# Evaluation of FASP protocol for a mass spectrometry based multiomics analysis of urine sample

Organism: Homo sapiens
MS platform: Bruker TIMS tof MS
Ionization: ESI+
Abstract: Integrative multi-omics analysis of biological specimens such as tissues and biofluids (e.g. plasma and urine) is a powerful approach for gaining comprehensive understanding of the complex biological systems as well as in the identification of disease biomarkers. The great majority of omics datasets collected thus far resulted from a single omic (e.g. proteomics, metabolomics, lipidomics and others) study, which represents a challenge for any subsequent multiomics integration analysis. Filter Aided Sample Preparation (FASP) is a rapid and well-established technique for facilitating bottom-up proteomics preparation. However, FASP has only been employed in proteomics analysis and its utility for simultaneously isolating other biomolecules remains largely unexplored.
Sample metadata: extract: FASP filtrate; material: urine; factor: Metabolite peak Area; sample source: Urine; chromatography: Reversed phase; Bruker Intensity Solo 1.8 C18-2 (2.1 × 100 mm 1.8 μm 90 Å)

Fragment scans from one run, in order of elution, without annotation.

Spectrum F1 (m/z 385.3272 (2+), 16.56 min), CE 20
Abundant, above 30% of base peak: m/z 60.079 98.981 137.127 166.063 184.070 264.267 360.227
Less abundant, 5-30%: m/z 68.472 80.486 84.078 103.055 166.472 183.712 351.369

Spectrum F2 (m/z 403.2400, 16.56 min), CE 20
Abundant, above 30% of base peak: m/z 43.059 45.032 124.109 403.240
Less abundant, 5-30%: m/z 67.932 72.042 104.914 146.982 184.072 273.105 283.132 295.094 325.157 359.306

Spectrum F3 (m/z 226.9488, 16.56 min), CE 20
Abundant, above 30% of base peak: m/z 110.733 120.153 125.301 129.913 138.481 145.416 164.584 166.201 178.665 198.852

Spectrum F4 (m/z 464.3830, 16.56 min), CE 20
Abundant, above 30% of base peak: m/z 464.384
Less abundant, 5-30%: m/z 111.038 123.943 135.040 156.078 387.077
Low abundance, below 5%: m/z 42.912 135.002 189.090 200.113 203.103 359.294 366.097 405.082

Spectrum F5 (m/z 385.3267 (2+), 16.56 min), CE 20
Abundant, above 30% of base peak: m/z 41.040 45.032 55.053 57.069 71.083 98.981 109.095 124.999 184.072 338.335
Less abundant, 5-30%: m/z 236.233 264.265 341.354 387.208

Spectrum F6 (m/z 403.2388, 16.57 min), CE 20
Abundant, above 30% of base peak: m/z 264.268 403.240
Less abundant, 5-30%: m/z 43.018 133.027 184.072 184.102 185.076 384.252 388.342
Low abundance, below 5%: m/z 71.906 113.041 140.128 161.038 245.078

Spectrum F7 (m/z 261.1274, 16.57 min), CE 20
Abundant, above 30% of base peak: m/z 261.127
Low abundance, below 5%: m/z 63.082 81.017 121.131 177.964 188.822 198.834 216.904 249.766

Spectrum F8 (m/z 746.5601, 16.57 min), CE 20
Abundant, above 30% of base peak: m/z 184.070 746.564
Less abundant, 5-30%: m/z 109.100 185.071 603.527 744.550 744.606 744.863
Low abundance, below 5%: m/z 185.065 237.237 358.202 361.269 727.573 744.573

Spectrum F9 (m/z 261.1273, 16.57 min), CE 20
Abundant, above 30% of base peak: m/z 122.073
Less abundant, 5-30%: m/z 63.009 73.084 82.949 82.975 125.948 146.998 173.921 190.005 192.032 229.260 238.295 252.955

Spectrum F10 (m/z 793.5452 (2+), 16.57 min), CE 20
Abundant, above 30% of base peak: m/z 146.979 184.072 780.542
Less abundant, 5-30%: m/z 57.070 124.999 576.497 603.528 623.502 781.546 791.564 796.514 796.571 806.560 808.569

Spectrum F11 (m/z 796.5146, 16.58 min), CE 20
Abundant, above 30% of base peak: m/z 184.071
Less abundant, 5-30%: m/z 146.979 194.999 597.479 626.578 737.440 780.545 781.543 782.559 783.558 786.595 794.555 794.592 796.526

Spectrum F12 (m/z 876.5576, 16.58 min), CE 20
Abundant, above 30% of base peak: m/z 146.980 178.085 184.071 226.959 517.848 623.488 625.516 749.501 750.503 751.571 806.559 807.560 808.564 876.555

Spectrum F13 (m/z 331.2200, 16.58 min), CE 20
Abundant, above 30% of base peak: m/z 111.046 164.943 290.889 331.220
Less abundant, 5-30%: m/z 46.968 50.944 133.089 263.028 273.245 326.153

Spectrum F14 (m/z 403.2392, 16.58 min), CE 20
Abundant, above 30% of base peak: m/z 57.067 184.070 403.243
Less abundant, 5-30%: m/z 62.913 64.091 67.053 124.997 197.055 217.924 264.267 312.293 345.185 362.914 365.258

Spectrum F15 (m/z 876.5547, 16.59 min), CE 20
Abundant, above 30% of base peak: m/z 184.072 603.529 605.535 624.495 625.507 626.507 627.503 806.566 809.576 810.643 848.531 873.557 874.573 876.560

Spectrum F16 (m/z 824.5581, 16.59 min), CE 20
Abundant, above 30% of base peak: m/z 184.070
Less abundant, 5-30%: m/z 57.069 146.978 522.338 598.474 639.490 640.487 640.595 641.510 765.495 808.582 809.583 822.548 824.557

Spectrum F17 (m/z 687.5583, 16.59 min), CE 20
Abundant, above 30% of base peak: m/z 144.074 317.202 685.541 687.557
Less abundant, 5-30%: m/z 45.057 125.000 184.070 316.212 389.179 476.267 481.156 548.530 585.348 685.425

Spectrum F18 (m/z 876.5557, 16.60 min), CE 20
Abundant, above 30% of base peak: m/z 43.057 146.982 184.069 265.270 404.214 602.521 623.498 624.500 626.507 748.482 750.503 751.569 806.550 809.650

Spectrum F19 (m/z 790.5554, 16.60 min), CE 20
Abundant, above 30% of base peak: m/z 184.071
Less abundant, 5-30%: m/z 124.998 146.978 185.074 605.539 788.599 788.663 790.561
Low abundance, below 5%: m/z 57.069 67.054 186.076 186.091 731.489 780.519

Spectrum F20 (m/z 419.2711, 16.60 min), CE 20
Abundant, above 30% of base peak: m/z 419.272
Less abundant, 5-30%: m/z 40.961
Low abundance, below 5%: m/z 94.943 142.058 143.969 160.146 165.088 171.063 195.064 208.179 263.193 298.031 316.020 364.178

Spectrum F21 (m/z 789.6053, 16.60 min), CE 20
Abundant, above 30% of base peak: m/z 184.071
Less abundant, 5-30%: m/z 185.074 787.593 787.657
Low abundance, below 5%: m/z 58.071 98.983 124.997 146.979 184.092 186.077 603.530 605.544 626.569 789.606

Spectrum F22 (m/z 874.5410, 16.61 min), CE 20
Abundant, above 30% of base peak: m/z 128.049 146.984 195.097 623.492 747.478 749.502 756.542 760.568 806.555 808.578 831.629 874.546
Less abundant, 5-30%: m/z 69.069 521.129

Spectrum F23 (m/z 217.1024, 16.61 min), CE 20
Abundant, above 30% of base peak: m/z 71.034 88.023 142.045 157.876

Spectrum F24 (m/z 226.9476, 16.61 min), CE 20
Abundant, above 30% of base peak: m/z 121.062 167.069
Less abundant, 5-30%: m/z 53.745 75.949 95.747 101.301 126.331 143.497 159.319 192.782 195.682 208.785 211.197

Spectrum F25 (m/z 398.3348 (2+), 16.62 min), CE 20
Abundant, above 30% of base peak: m/z 43.053 45.033 55.054 184.070 262.250 264.269 265.267
Less abundant, 5-30%: m/z 41.039 57.070 91.053 133.086 135.113 158.590 212.039

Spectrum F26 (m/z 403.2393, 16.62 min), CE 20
Abundant, above 30% of base peak: m/z 403.238
Less abundant, 5-30%: m/z 92.973 144.055 184.069 228.904 231.080 291.191 322.138 344.132
Low abundance, below 5%: m/z 55.044 58.971 85.015 99.935 187.144

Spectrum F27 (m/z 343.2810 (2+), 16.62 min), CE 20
Abundant, above 30% of base peak: m/z 41.038 43.053 86.096 146.096 184.069 247.244 264.262 345.145
Less abundant, 5-30%: m/z 42.040 45.058 50.571 52.822 164.765 184.598

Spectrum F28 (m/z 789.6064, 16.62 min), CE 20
Abundant, above 30% of base peak: m/z 184.071
Less abundant, 5-30%: m/z 124.998 185.074 787.593 787.659
Low abundance, below 5%: m/z 60.080 99.117 104.105 146.980 177.163 603.523 605.544 731.484 789.600

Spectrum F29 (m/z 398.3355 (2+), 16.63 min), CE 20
Abundant, above 30% of base peak: m/z 43.054 55.053 184.071 264.265
Less abundant, 5-30%: m/z 45.033 45.041 57.068 58.073 61.039 85.102 87.044 124.998 185.074 318.097

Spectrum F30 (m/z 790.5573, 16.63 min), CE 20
Abundant, above 30% of base peak: m/z 184.071
Less abundant, 5-30%: m/z 146.980 185.075 186.076 605.541 623.493 780.546 788.597 788.662 790.557
Low abundance, below 5%: m/z 72.077 86.096 542.486 781.540
